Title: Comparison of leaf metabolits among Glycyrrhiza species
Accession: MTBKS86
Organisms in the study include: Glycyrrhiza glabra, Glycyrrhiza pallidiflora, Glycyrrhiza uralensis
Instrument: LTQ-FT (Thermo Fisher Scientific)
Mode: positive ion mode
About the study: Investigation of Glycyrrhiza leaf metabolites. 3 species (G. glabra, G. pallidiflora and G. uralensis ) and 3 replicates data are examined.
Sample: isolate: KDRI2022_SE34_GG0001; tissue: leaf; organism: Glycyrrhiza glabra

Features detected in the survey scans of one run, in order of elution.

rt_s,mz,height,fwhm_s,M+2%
2584,448.248,3.0e4,8,-
2584,365.211,2.8e4,10,-
2584,369.133,2.8e4,7,-
2584,203.608,2.7e4,8,-
2585,866.435,5.5e4,12,-
2585,472.269,5.1e4,7,-
2585,1034.510,3.4e4,13,-
2585,221.129,3.1e4,9,-
2585,221.130,2.7e4,14,-
2585,357.170,2.7e4,17,-
2585,203.611,2.6e4,9,-
2585,831.431,2.6e4,8,-
2586,437.233,7.1e4,9,-
2586,680.284,3.4e4,7,-
2586,359.748,2.7e4,10,-
2589,853.437,7.5e4,8,-
2589,853.405,5.4e4,9,15
2589,679.260,5.1e4,9,-
2589,343.154,5.1e4,8,-
2589,352.163,4.5e4,7,-
2589,271.058,4.4e4,9,-
2590,411.217,1.2e5,8,-
2590,416.207,1.2e5,9,-
2590,779.344,9.4e4,8,-
2590,695.286,9.2e4,8,-
2590,255.063,9.0e4,9,-
2590,271.055,8.1e4,8,-
2590,472.270,6.4e4,7,-
2590,709.301,5.7e4,8,-
2590,421.150,4.9e4,9,-
2590,477.225,4.9e4,7,-
2590,379.191,4.1e4,5,-
2590,845.388,3.5e4,9,-
2590,411.205,3.0e4,8,-
2590,416.195,3.0e4,5,-
2590,399.181,2.7e4,11,-
2590,416.203,2.7e4,7,-
2592,255.067,8.7e4,15,-
2592,355.109,6.6e4,9,-
2592,377.041,3.9e4,5,-
2592,1101.698,3.6e4,8,-
2592,877.493,2.8e4,13,-
2593,309.998,4.1e4,16,-
2594,299.055,2.8e4,9,-
2596,285.079,1.4e5,12,-
2596,447.201,9.5e4,25,-
2596,610.285,6.7e4,47,-
2596,425.232,6.1e4,11,-
2596,435.214,3.9e4,9,-
2596,377.041,2.6e4,5,-
2597,842.485,9.3e4,8,-
2597,369.133,6.2e4,8,-
2597,413.221,6.0e4,8,-
2597,725.369,4.4e4,13,-
2597,395.222,4.2e4,8,-
2597,430.246,4.1e4,11,-
2597,413.228,3.9e4,8,-
2597,365.211,3.9e4,21,-
2597,430.254,2.8e4,9,-
2598,842.468,3.8e4,5,-
2598,842.438,3.0e4,7,-
2601,763.425,9.3e4,16,-
2601,371.148,8.4e4,4,-
2601,421.201,5.0e4,8,-
2602,758.470,4.6e4,13,-
2602,1039.546,3.5e4,24,-
2602,351.160,3.2e4,9,-
2602,763.412,2.7e4,13,-
2604,435.178,6.0e4,5,-
2605,430.222,6.9e4,7,-
2605,427.139,3.2e4,11,-
2606,413.233,1.3e5,12,-
2606,371.140,1.3e5,9,-
2606,378.035,1.1e5,14,-
2606,383.222,8.4e4,11,-
2606,810.416,6.2e4,16,-
2606,309.998,5.7e4,21,-
2606,380.032,4.3e4,28,-
2606,779.405,4.1e4,16,-
2606,441.191,3.7e4,4,-
2606,611.192,2.8e4,13,-
2606,1034.590,2.6e4,25,-
2606,1055.542,2.5e4,7,-
2607,458.254,1.0e5,12,-
2607,463.209,8.6e4,9,-
2607,767.380,4.8e4,8,-
2607,441.227,4.6e4,11,-
2607,530.281,3.3e4,12,-
2610,343.146,1.4e5,11,-
2610,287.091,6.4e4,9,-
2610,721.338,4.4e4,16,-
2610,755.344,3.4e4,9,-
2610,489.285,3.3e4,11,-
2610,524.322,2.6e4,12,-
2611,435.178,1.3e5,9,-
2611,430.223,1.1e5,8,-
2611,529.277,8.5e4,13,-
2611,774.450,4.2e4,12,-
2611,779.380,4.1e4,13,-
2611,701.373,3.8e4,9,-
2611,696.417,3.8e4,9,-
2611,235.177,3.6e4,24,-
2611,858.559,2.7e4,8,-
2611,377.042,2.6e4,23,-
2613,365.211,8.5e4,4,-
2613,653.275,7.3e4,22,-
2613,235.181,6.1e4,32,-
2613,363.195,4.5e4,5,-
2613,426.234,4.4e4,4,-
2613,655.290,3.9e4,8,-
2613,774.425,2.6e4,11,-
2614,395.222,6.9e4,12,-
2617,363.196,1.3e5,8,-
2617,425.220,8.9e4,9,-
2617,365.202,7.2e4,10,-
2617,425.228,6.9e4,9,-
2617,309.149,6.8e4,9,-
2617,437.232,5.2e4,9,-
2618,341.142,1.3e5,13,30
2619,395.211,4.5e4,10,-
2621,257.082,8.8e4,10,-
2621,339.159,5.5e4,12,-
2622,477.225,1.4e5,8,-
2622,472.270,1.1e5,5,-
2622,437.233,7.8e4,6,-
2622,795.452,3.9e4,17,-
2622,441.191,3.0e4,12,-
2623,531.275,1.0e5,8,-
2623,548.301,8.7e4,9,-
2623,863.514,7.5e4,21,-
2623,341.174,3.2e4,5,-
2624,667.349,8.8e4,8,-
2624,493.220,7.9e4,9,-
2626,376.038,1.2e5,38,-
2626,921.484,1.1e5,8,-
2626,795.416,7.9e4,10,-
2626,916.528,5.9e4,6,-
2626,308.001,5.4e4,22,-
2627,1123.679,1.4e5,12,-
2627,341.175,1.0e5,12,-
2627,416.195,8.2e4,8,-
2627,653.275,8.1e4,12,-
2627,790.460,6.8e4,10,-
2627,879.510,6.8e4,16,-
2627,811.447,6.6e4,12,-
2627,358.202,6.2e4,8,-
2627,874.554,6.0e4,11,-
2627,416.202,5.6e4,8,-
2627,399.180,5.6e4,8,-
2627,421.150,4.9e4,8,-
2627,437.136,4.4e4,6,-
2627,429.285,4.1e4,8,-
2627,421.168,4.0e4,8,-
2627,775.425,3.4e4,9,-
2627,806.492,3.0e4,8,-
2627,429.293,2.9e4,5,-
2628,378.035,8.9e4,14,45
2630,937.478,7.2e4,8,-
2630,932.523,5.9e4,7,-
2630,373.165,4.4e4,8,-
2630,316.092,4.3e4,16,-
2630,309.998,4.1e4,28,-
2631,649.359,6.3e4,9,-
2631,684.396,6.0e4,8,-
2632,343.155,1.2e5,8,-
2632,689.351,1.0e5,9,-
2632,329.175,4.9e4,17,-
2634,763.347,8.0e4,15,19
2634,371.176,8.0e4,15,-
2634,782.463,6.8e4,12,-
2634,323.128,6.7e4,5,-
2634,758.391,2.9e4,13,-
2634,394.171,2.7e4,15,-
2635,393.202,1.1e5,11,-
2635,327.152,1.1e5,12,-
2635,315.123,8.5e4,13,-
2635,753.401,7.1e4,11,-
2635,327.157,6.7e4,15,-
2635,273.112,6.1e4,16,-
2635,451.285,3.7e4,13,-
2635,271.097,3.1e4,11,-
2635,371.190,3.0e4,16,-
2635,343.146,2.7e4,12,-
2636,388.208,5.3e4,19,-
2638,259.097,5.0e4,11,-
2638,371.181,4.0e4,12,-
2640,323.128,1.3e5,9,-
2640,388.202,8.6e4,16,-
2640,389.215,7.9e4,16,-
2640,393.212,4.2e4,13,-
2640,721.338,3.3e4,12,-
2640,416.209,3.2e4,9,-
2640,323.121,2.9e4,13,-
2642,343.154,1.1e5,7,-
2642,393.168,9.6e4,15,-
2642,355.118,5.3e4,4,-
2642,388.217,3.2e4,15,-
2643,413.233,1.1e5,13,-
2643,423.168,6.2e4,8,-
2643,425.233,3.0e4,7,-
